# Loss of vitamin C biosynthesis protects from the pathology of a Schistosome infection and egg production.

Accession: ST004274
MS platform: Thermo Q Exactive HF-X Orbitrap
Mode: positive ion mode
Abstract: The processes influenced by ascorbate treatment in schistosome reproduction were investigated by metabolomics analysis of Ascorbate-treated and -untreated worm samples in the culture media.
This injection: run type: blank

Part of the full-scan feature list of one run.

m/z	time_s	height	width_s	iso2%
227.175	244	5.2e4	36	-
220.096	244	4.0e4	7	-
312.289	244	4.0e4	20	-
170.128	245	8.2e5	16	-
200.164	245	2.8e5	19	-
139.050	245	1.7e5	27	-
205.109	245	1.2e5	13	-
139.123	245	1.1e5	20	-
175.090	245	3.9e4	8	-
190.050	246	4.6e4	12	-
134.120	247	1.1e5	12	-
233.149	247	9.0e4	15	-
105.070	247	6.2e4	13	-
105.074	247	4.2e4	14	-
168.068	247	4.0e4	24	-
136.061	249	1.1e6	35	-
138.091	249	1.1e6	10	-
114.091	249	5.5e5	7	-
118.089	249	9.6e4	15	-
81.988	249	5.6e4	17	-
252.048	249	5.1e4	24	-
168.112	249	4.4e4	6	-
281.294	249	4.2e4	17	-
388.253	249	3.9e4	14	-
188.128	250	1.3e5	13	-
275.109	250	1.2e5	8	-
241.203	250	1.0e5	19	-
144.065	250	8.2e4	10	-
142.122	250	7.5e4	13	-
383.217	250	7.4e4	22	-
212.101	250	5.7e4	26	-
655.333	250	5.4e4	34	-
141.066	250	5.4e4	52	-
515.167	250	5.4e4	16	-
126.066	250	3.7e4	19	-
209.012	250	3.6e4	9	-
170.117	251	1.6e5	15	-
348.325	251	1.2e5	45	-
156.099	251	6.5e4	15	-
172.133	251	4.9e4	21	-
297.081	251	4.5e4	15	-
213.094	251	3.8e4	29	-
78.956	252	2.8e5	62	-
234.150	252	8.9e4	10	-
206.066	252	4.7e4	56	-
124.112	252	4.5e4	12	-
88.076	253	1.4e6	5	-
135.120	253	5.2e5	16	-
210.110	253	2.3e5	9	-
229.154	253	1.4e5	16	-
185.128	253	1.2e5	45	-
134.088	253	9.8e4	14	-
96.064	253	7.6e4	29	-
316.174	253	5.2e4	12	-
107.085	253	5.1e4	8	-
438.377	253	5.0e4	24	-
160.114	253	4.3e4	21	-
107.060	253	3.8e4	52	-
344.227	254	4.4e4	9	-
114.091	256	5.3e5	13	-
114.068	256	8.7e4	9	-
250.891	256	4.9e4	28	-
200.893	256	4.3e4	36	-
82.945	256	4.1e4	12	-
88.076	257	1.5e6	23	-
74.060	257	1.3e5	14	-
232.154	257	1.1e5	20	-
114.068	257	8.8e4	8	-
118.065	257	7.5e4	12	-
180.101	257	7.0e4	17	-
248.170	257	5.4e4	9	-
227.124	258	9.7e4	10	-
232.144	258	9.3e4	24	-
176.875	258	5.9e4	28	-
115.063	258	4.4e4	17	-
84.057	258	3.9e4	20	-
152.022	259	1.4e5	13	-
188.092	259	4.9e4	34	-
158.154	260	2.4e5	44	-
104.070	261	1.3e6	14	-
112.087	261	7.4e5	62	-
136.048	261	2.0e5	20	-
218.138	261	1.2e5	10	-
172.119	261	1.1e5	19	-
228.268	261	1.0e5	15	-
177.123	261	6.4e4	21	-
146.071	261	5.3e4	8	-
695.356	261	4.2e4	13	-
356.069	261	3.5e4	16	-
225.427	263	6.6e4	9	-
157.133	263	5.7e4	33	-
198.160	263	4.3e4	22	-
171.149	264	1.5e6	56	-
159.027	264	2.3e5	29	-
334.286	264	6.3e4	15	-
176.140	264	3.6e4	12	-
198.087	265	9.3e4	20	-
124.039	266	2.2e5	43	-
209.103	266	1.3e5	20	-
301.328	266	7.6e4	30	-
98.919	266	4.2e4	12	-
357.066	266	3.8e4	9	-
162.899	267	4.8e4	36	-
266.865	267	3.7e4	35	-
165.051	271	8.4e5	17	-
216.159	271	4.4e4	14	-
136.087	271	4.3e4	55	-
124.087	272	9.8e5	35	-
300.325	272	4.3e5	31	-
161.164	272	9.4e4	20	-
184.144	272	4.2e4	22	-
494.564	272	4.1e4	20	-
210.133	274	5.4e4	26	-
148.961	275	7.7e4	16	-
215.138	277	1.5e5	13	-
98.071	277	3.8e4	33	-
168.113	277	3.7e4	14	-
132.987	279	2.4e5	13	-
158.117	279	4.0e4	55	-
773.273	279	3.6e4	10	-
137.046	280	1.2e6	14	-
146.117	280	2.6e5	13	-
171.132	280	1.6e5	30	-
231.083	280	5.8e4	10	-
110.060	280	5.2e4	7	-
83.046	280	4.7e4	65	-
88.076	281	1.3e6	5	-
104.992	281	9.5e5	27	-
160.901	281	3.2e5	50	-
219.133	281	2.3e5	8	-
175.001	281	2.0e5	29	-
118.065	281	8.9e4	15	-
167.081	281	4.5e4	35	-
146.925	281	4.3e4	21	-
190.155	281	3.7e4	15	-
195.098	281	3.6e4	12	-
165.065	281	3.6e4	16	-
111.091	282	6.3e5	33	-
140.002	282	6.0e4	7	-
184.169	282	3.9e4	16	-
86.096	284	1.4e6	20	-
115.123	284	8.5e4	19	-
222.112	284	7.2e4	12	-
316.079	284	5.3e4	22	-
132.130	284	3.8e4	23	-
144.927	285	6.7e5	45	-
248.090	285	3.8e4	13	-
128.953	286	6.4e5	45	-
126.091	286	4.4e4	15	-
218.138	287	1.1e5	14	-
186.995	287	8.3e4	22	-
143.117	287	6.4e4	26	-
104.992	288	1.2e6	8	-
120.966	288	2.0e5	31	-
372.103	288	5.3e4	12	-
356.069	288	4.9e4	13	-
184.919	288	4.8e4	23	-
136.075	288	4.1e4	38	-
134.117	289	8.3e5	6	-
118.065	291	2.2e5	8	-
260.160	291	1.3e5	9	-
172.116	291	5.2e4	14	-
72.081	291	5.2e4	19	-
166.088	292	1.9e5	6	-
217.104	292	4.0e4	22	-
165.965	292	3.6e4	12	-
160.096	293	6.4e4	31	-
81.988	293	5.8e4	10	-
314.304	293	4.8e4	27	-
182.190	293	4.4e4	24	-
241.154	293	3.8e4	15	-
194.081	293	3.7e4	12	-
104.107	294	1.3e6	22	-
189.123	294	1.7e5	12	-
120.057	294	9.4e4	9	-
208.169	294	8.9e4	20	-
116.107	294	8.7e4	16	-
94.065	294	7.3e4	21	-
224.087	294	5.6e4	10	-
420.317	294	3.6e4	41	-
167.089	295	1.4e6	7	-
166.089	295	3.1e5	10	-
226.023	295	1.0e5	14	-
229.154	295	8.5e4	13	-
173.092	295	7.2e4	13	-
270.147	295	5.6e4	13	-
107.049	296	2.1e5	14	-
388.126	296	5.8e4	10	-
131.049	297	2.2e5	12	-
210.050	297	2.0e5	19	-
144.080	297	1.7e5	14	-
279.093	297	1.3e5	7	-
225.428	297	9.5e4	8	-
139.915	297	8.1e4	9	-
93.070	297	6.1e4	10	-
82.065	297	4.6e4	38	-
194.117	299	5.3e5	30	-
258.169	299	4.7e5	9	-
207.112	299	1.2e5	7	-
149.059	299	1.1e5	15	-
